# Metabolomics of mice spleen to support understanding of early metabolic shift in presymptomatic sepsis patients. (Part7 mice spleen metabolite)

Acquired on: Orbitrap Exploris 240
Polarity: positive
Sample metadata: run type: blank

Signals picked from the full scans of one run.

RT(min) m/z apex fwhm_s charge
11.22 380.337 9.8e5 5 1
11.22 363.311 5.5e5 5 1
11.23 319.284 1.0e6 5 1
11.23 336.311 6.9e5 5 1
11.24 683.294 6.6e5 116 1
11.26 87.080 2.9e7 12 -
11.26 101.096 5.4e6 12 -
11.29 269.248 4.1e5 7 -
11.43 702.536 4.7e5 8 -
11.47 658.510 5.5e5 9 1
11.50 553.407 4.8e5 26 -
11.52 614.484 7.2e5 9 1
11.52 87.083 4.9e5 3 -
11.54 101.096 5.3e6 11 -
11.57 570.458 8.1e5 8 1
11.58 526.431 8.7e5 8 1
11.60 482.405 7.6e5 9 -
11.65 255.232 4.4e5 6 1
11.66 438.379 6.1e5 9 -
11.68 101.096 5.3e6 9 -
11.69 315.253 5.3e5 6 -
11.75 371.316 1.2e6 12 1
11.76 554.176 5.1e5 5 1
11.78 658.510 5.5e5 7 -
11.82 87.080 2.7e7 12 -
11.83 73.065 6.6e6 14 -
11.83 614.484 6.2e5 8 1
11.84 430.389 6.7e5 7 1
11.87 570.458 7.8e5 7 1
11.88 101.096 5.3e6 13 -
11.98 101.096 5.2e6 5 -
11.98 438.379 5.5e5 8 -
12.00 73.065 6.3e6 11 -
12.05 101.096 5.3e6 3 -
12.08 101.096 5.1e6 4 -
12.15 87.080 2.8e7 39 -
12.15 73.065 6.5e6 11 -
12.15 101.096 5.5e6 3 -
12.20 101.096 5.3e6 7 -
12.20 256.263 4.1e6 6 1
12.20 278.245 9.6e5 5 1
12.21 72.081 4.6e6 31 -
12.26 87.082 5.5e5 5 -
12.28 73.065 6.2e6 3 -
12.55 73.065 6.3e6 3 -
12.57 101.096 5.3e6 3 -
12.61 73.065 6.5e6 7 -
12.61 101.096 5.2e6 5 -
12.75 72.081 4.7e6 28 -
12.81 101.096 5.4e6 16 -
12.82 540.447 4.2e5 13 1
12.86 496.421 4.2e5 12 1
12.92 282.279 1.2e6 7 1
13.02 353.266 5.3e6 7 1
13.02 331.284 3.4e6 7 1
13.02 313.274 1.6e6 7 1
13.02 348.311 6.5e5 7 1
13.02 369.240 5.7e5 7 1
13.06 101.096 5.4e6 9 -
13.17 87.080 2.7e7 7 -
13.17 101.096 5.3e6 7 -
13.24 73.065 6.3e6 9 -
13.34 101.096 5.2e6 7 -
13.42 101.096 5.2e6 5 -
13.46 73.065 5.8e6 3 -
13.48 101.096 5.4e6 4 -
13.63 73.065 6.7e6 9 -
13.72 73.065 5.9e6 5 -
13.73 101.096 5.3e6 6 -
13.94 101.096 5.2e6 5 -
14.04 101.096 5.2e6 5 -
14.07 654.259 5.7e5 46 1
14.22 73.065 6.4e6 21 -
14.22 101.096 5.4e6 6 -
14.28 101.096 5.2e6 4 -
14.42 101.096 5.2e6 6 -
14.49 101.096 5.1e6 5 -
14.64 312.326 2.8e6 15 1
14.74 101.096 5.3e6 11 -
14.81 101.096 5.2e6 3 -
14.85 101.096 5.2e6 3 -
14.96 101.096 5.3e6 6 -
